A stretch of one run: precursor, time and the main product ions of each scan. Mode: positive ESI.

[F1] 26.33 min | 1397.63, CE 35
strong (>30%): 1216.97
medium (5-30%): 811.17

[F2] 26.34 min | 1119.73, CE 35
strong (>30%): 594.02 617.47 1060.19

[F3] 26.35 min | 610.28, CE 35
strong (>30%): 397.22 448.17
medium (5-30%): 195.07 236.22 365.21 368.15 398.30 436.08 449.18 577.24 578.34
weak (<5%): 174.13 224.21 366.25 369.19 434.24 437.19 592.21

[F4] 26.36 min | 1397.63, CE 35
strong (>30%): 1242.61
medium (5-30%): 971.70

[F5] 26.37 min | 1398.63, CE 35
strong (>30%): 540.23 880.98 1235.55
medium (5-30%): 658.51

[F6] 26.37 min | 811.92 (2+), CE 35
strong (>30%): 680.22 737.00
medium (5-30%): 665.97 666.62 681.02 723.09 728.07 736.33 737.94 788.25 788.99 793.59 1066.43 1164.50 1165.49 1166.51 1221.64 1222.54

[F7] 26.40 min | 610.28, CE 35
strong (>30%): 397.21 448.18
medium (5-30%): 195.12 236.25 365.19 368.21 398.30 436.16 449.29 577.21 578.29
weak (<5%): 174.17 192.20 224.25 366.30 369.34 434.27 592.21

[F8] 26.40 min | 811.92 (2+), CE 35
strong (>30%): 666.64 680.22 680.95 736.72 737.45
medium (5-30%): 665.88 722.78 723.45 788.30 788.96 793.58 794.41 1066.43 1164.40 1165.47 1166.41 1222.56 1223.51

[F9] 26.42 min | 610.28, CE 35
strong (>30%): 397.20 448.23
medium (5-30%): 195.07 236.22 365.24 366.28 368.14 398.20 436.15 449.20 577.24 578.25
weak (<5%): 174.19 192.21 224.27 348.26 434.19 592.27

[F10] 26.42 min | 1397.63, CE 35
strong (>30%): 810.77

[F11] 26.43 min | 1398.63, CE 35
strong (>30%): 1193.82

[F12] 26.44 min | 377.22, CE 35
strong (>30%): 307.93 308.95

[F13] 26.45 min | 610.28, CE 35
strong (>30%): 397.21 448.16
medium (5-30%): 195.12 236.18 365.12 366.21 368.10 398.21 436.12 449.20 577.20 578.25
weak (<5%): 174.15 224.16 369.23 437.14 591.17 592.20

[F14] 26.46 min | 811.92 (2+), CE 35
strong (>30%): 680.23 737.05
medium (5-30%): 666.53 681.05 722.74 723.39 727.99 736.42 737.92 788.30 789.08 793.98 1066.40 1164.39 1165.45 1166.48 1222.46 1223.45

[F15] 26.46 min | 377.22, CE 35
strong (>30%): 308.05 308.94

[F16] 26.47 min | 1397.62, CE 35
strong (>30%): 662.46 1189.06 1365.24

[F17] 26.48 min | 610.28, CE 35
strong (>30%): 397.24 448.20
medium (5-30%): 195.12 236.18 365.27 368.16 398.28 436.02 449.20 577.21 578.24
weak (<5%): 174.18 224.29 366.33 369.15 434.16 437.07 591.27

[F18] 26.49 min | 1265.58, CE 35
strong (>30%): 543.32 573.43 885.64 934.59

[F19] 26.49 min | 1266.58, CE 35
strong (>30%): 1245.69
medium (5-30%): 812.46 1246.44 1247.33

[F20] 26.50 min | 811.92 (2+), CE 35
strong (>30%): 680.21 736.78 737.51
medium (5-30%): 666.24 666.99 681.06 722.75 723.55 728.11 788.34 788.99 794.00 1066.42 1164.50 1165.47 1166.48 1222.51 1223.55

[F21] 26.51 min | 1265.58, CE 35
strong (>30%): 714.26 1236.97

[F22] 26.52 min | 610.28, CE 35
strong (>30%): 397.21 448.14
medium (5-30%): 195.09 236.10 365.17 368.24 398.31 436.09 449.25 577.19 578.19
weak (<5%): 174.20 224.19 361.20 362.17 366.14 434.21 592.25

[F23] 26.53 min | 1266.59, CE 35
strong (>30%): 675.36 1169.03
medium (5-30%): 1189.55

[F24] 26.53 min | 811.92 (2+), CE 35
strong (>30%): 680.20 681.00 736.71 737.38
medium (5-30%): 666.21 666.90 722.81 723.51 738.07 788.35 789.04 793.61 1066.47 1164.50 1165.51 1166.47 1222.56 1223.57

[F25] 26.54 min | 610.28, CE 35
strong (>30%): 397.23 448.17
medium (5-30%): 195.05 236.14 362.14 365.21 368.21 398.28 436.14 449.21 577.23 578.33
weak (<5%): 174.09 361.15 366.30 369.33 434.20 591.23

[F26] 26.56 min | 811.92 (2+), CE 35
strong (>30%): 680.56 736.97
medium (5-30%): 666.53 679.94 722.76 723.53 728.03 737.89 788.27 789.01 794.01 1066.48 1164.59 1165.49 1166.52 1222.52 1223.57
weak (<5%): 681.41

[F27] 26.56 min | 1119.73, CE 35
strong (>30%): 616.40 768.72 911.25 1088.03 1101.44
medium (5-30%): 449.67

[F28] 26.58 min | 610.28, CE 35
strong (>30%): 397.22 448.21
medium (5-30%): 195.09 236.18 361.12 362.18 365.19 366.21 368.10 398.30 436.12 449.30 577.21 578.21
weak (<5%): 174.21 224.23 369.14 592.21

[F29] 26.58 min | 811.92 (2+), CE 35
strong (>30%): 666.50 680.18 680.97 736.71 737.47
medium (5-30%): 722.72 723.38 728.48 788.48 793.76 995.36 1066.42 1164.55 1165.49 1166.46 1221.72 1222.56 1223.44

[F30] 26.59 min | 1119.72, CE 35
strong (>30%): 345.19 618.40 791.49 803.57 865.97 997.93 1055.73 1086.82
medium (5-30%): 1091.37

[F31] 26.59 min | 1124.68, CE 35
strong (>30%): 1065.59 1066.57
medium (5-30%): 994.84 995.62 1038.59 1067.67 1105.59 1106.59
weak (<5%): 863.41 864.54 949.71 1037.51 1096.69

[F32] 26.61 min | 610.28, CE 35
strong (>30%): 397.27 448.21
medium (5-30%): 195.10 236.20 365.25 366.22 368.23 398.37 436.15 449.22 577.23 578.30
weak (<5%): 174.17 348.19 362.16 434.27 437.17 592.34

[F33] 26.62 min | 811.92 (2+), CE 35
strong (>30%): 680.19 680.97 736.75 737.45
medium (5-30%): 666.27 666.98 722.85 723.63 728.47 788.27 788.89 794.18 1066.51 1164.40 1165.45 1166.47 1222.51 1223.45

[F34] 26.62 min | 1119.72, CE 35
strong (>30%): 617.74 670.05 793.95 810.91 929.93

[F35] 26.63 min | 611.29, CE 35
strong (>30%): 397.22 398.25 448.21 449.21
medium (5-30%): 195.08 196.12 236.12 365.23 366.24 368.25 369.23 399.28 436.20 437.15 450.28 578.19 579.24
weak (<5%): 237.20

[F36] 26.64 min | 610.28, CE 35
strong (>30%): 397.22 448.18
medium (5-30%): 195.13 236.14 365.20 368.14 398.30 436.16 449.27 577.27 578.35
weak (<5%): 174.23 192.05 224.12 336.24 366.28 434.16 592.21

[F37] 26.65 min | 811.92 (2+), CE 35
strong (>30%): 680.25 736.72 737.44
medium (5-30%): 666.15 666.93 681.01 722.84 723.57 788.51 793.34 794.05 1065.40 1066.38 1164.47 1165.45 1166.48 1222.48 1223.49

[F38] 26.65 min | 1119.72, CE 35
strong (>30%): 615.53 936.59 937.45 943.31 958.31 1029.00 1104.43

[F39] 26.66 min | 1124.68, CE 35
strong (>30%): 1065.57 1066.57
medium (5-30%): 995.55 1067.64 1105.52 1106.56
weak (<5%): 864.45 899.50 949.60 994.58 1037.78 1038.59 1096.55 1107.70

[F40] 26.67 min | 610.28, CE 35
strong (>30%): 397.17 448.13
medium (5-30%): 195.08 236.22 365.20 368.20 398.30 436.08 449.26 577.23 578.33
weak (<5%): 174.09 192.24 224.19 366.17 434.19 437.13 592.24

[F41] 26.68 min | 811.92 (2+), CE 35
strong (>30%): 680.18 736.76 737.50
medium (5-30%): 666.42 667.06 680.97 722.79 723.54 728.06 788.36 789.08 793.63 1066.42 1164.46 1165.50 1166.47 1222.48 1223.50

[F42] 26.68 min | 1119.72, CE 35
strong (>30%): 1034.77
medium (5-30%): 395.15 430.38 616.41 618.65 655.32 677.48 749.32 759.19 781.42 1010.88
weak (<5%): 1083.44

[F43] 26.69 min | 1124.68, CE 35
strong (>30%): 1066.60
medium (5-30%): 995.55 1038.58 1065.71 1067.55 1106.56
weak (<5%): 863.56 864.50 899.54 949.55 994.61 1096.65 1105.51 1107.57

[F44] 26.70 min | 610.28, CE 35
strong (>30%): 397.19 448.15
medium (5-30%): 195.03 236.11 365.22 366.24 368.20 398.21 436.14 449.22 577.22 578.35
weak (<5%): 174.16 224.11 336.18 434.20 437.28 591.29

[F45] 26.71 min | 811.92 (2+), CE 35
strong (>30%): 680.19 680.96 736.76 737.52
medium (5-30%): 666.24 667.04 722.99 727.79 788.48 793.35 794.05 1065.46 1066.45 1164.46 1165.50 1166.53 1222.44 1223.46

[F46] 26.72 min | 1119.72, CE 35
strong (>30%): 598.06 665.43

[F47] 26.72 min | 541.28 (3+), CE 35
strong (>30%): 736.86
medium (5-30%): 482.51 491.60 497.98 510.04 680.17 736.24
weak (<5%): 456.16 492.35 526.12 583.08 611.90 680.88

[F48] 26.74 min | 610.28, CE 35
strong (>30%): 397.21 448.21
medium (5-30%): 195.10 236.16 365.22 368.18 398.20 436.12 449.16 577.18 578.24
weak (<5%): 174.20 224.17 366.22 369.31 380.21 434.23 592.35

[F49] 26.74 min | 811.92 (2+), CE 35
strong (>30%): 680.18 680.95 736.72 737.44
medium (5-30%): 665.87 666.62 722.88 723.56 727.77 788.50 793.57 1065.39 1066.40 1164.54 1165.52 1166.45 1222.54 1223.59

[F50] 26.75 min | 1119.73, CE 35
strong (>30%): 515.40 943.28 1067.10 1087.01
medium (5-30%): 835.38 866.16

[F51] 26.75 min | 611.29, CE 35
strong (>30%): 397.25 398.25 448.20 449.25 578.29
medium (5-30%): 195.11 196.14 236.13 365.26 366.24 368.26 369.17 399.17 436.17 437.18 450.29 579.21
weak (<5%): 592.22

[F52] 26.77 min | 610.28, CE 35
strong (>30%): 397.24 448.18
medium (5-30%): 195.09 236.24 365.24 366.23 368.14 398.23 436.10 449.28 577.25 578.25
weak (<5%): 174.09 224.15 434.16 437.17 591.19 592.22

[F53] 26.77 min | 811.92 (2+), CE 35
strong (>30%): 680.24 736.79 737.49
medium (5-30%): 666.40 680.98 722.79 723.53 728.54 788.26 788.93 793.68 794.41 1066.46 1164.44 1165.46 1166.47 1222.47 1223.50

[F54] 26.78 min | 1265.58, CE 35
strong (>30%): 869.97
medium (5-30%): 704.16

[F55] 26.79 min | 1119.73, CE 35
strong (>30%): 616.42 654.53 676.60 853.07 952.58

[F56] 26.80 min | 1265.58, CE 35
strong (>30%): 351.17

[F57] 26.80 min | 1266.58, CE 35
strong (>30%): 515.38 1124.80 1166.37 1234.10

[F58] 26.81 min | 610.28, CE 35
strong (>30%): 397.24 448.14
medium (5-30%): 195.11 236.16 365.21 368.13 398.26 436.09 449.18 577.25 578.30
weak (<5%): 174.22 224.14 366.26 404.15 434.16 437.16 592.18

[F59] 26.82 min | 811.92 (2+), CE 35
strong (>30%): 680.25 736.94
medium (5-30%): 666.26 666.96 681.00 723.05 728.14 737.90 788.32 789.11 793.60 1066.46 1164.47 1165.46 1166.48 1222.53 1223.51
weak (<5%): 995.38

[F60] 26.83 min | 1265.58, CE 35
strong (>30%): 1089.30

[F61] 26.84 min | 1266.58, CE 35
strong (>30%): 1050.20

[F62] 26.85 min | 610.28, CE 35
strong (>30%): 397.16 448.19
medium (5-30%): 195.08 236.14 365.22 366.33 368.15 398.22 436.14 449.27 577.21 578.16
weak (<5%): 174.20 224.26 336.27 369.14 434.25 592.22

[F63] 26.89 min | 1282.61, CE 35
strong (>30%): 777.20 999.74

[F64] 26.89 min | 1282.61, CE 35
strong (>30%): 1016.35

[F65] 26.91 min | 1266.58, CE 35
strong (>30%): 1104.17

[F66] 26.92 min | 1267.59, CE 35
strong (>30%): 634.90 728.97 1105.34 1223.20

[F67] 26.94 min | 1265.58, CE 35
strong (>30%): 493.33

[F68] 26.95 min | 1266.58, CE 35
strong (>30%): 1218.09 1222.43

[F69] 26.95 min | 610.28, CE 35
strong (>30%): 397.15 448.18
medium (5-30%): 195.16 236.15 365.22 368.20 398.22 436.09 449.25 577.26 578.27
weak (<5%): 174.19 224.25 366.22 369.24 434.24 591.28 592.25

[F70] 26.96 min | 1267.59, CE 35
strong (>30%): 594.14 866.44 897.33 1248.59

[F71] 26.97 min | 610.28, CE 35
strong (>30%): 397.19 448.16
medium (5-30%): 195.06 236.19 365.21 368.19 398.20 436.09 449.16 577.22 578.24
weak (<5%): 174.07 224.14 336.15 366.23 434.26 437.21 592.23

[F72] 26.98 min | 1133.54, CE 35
strong (>30%): 652.52 680.49 964.08

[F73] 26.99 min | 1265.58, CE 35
strong (>30%): 667.66 1018.48

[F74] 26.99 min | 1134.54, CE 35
strong (>30%): 692.00

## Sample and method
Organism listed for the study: Spinacia oleracea
MS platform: LTQ-FT (Thermo Fisher Scientific)
Sample: treatment: UV cut film; tissue: leaf; cultivar: Kanaji; organism: Spinacia oleracea
Repository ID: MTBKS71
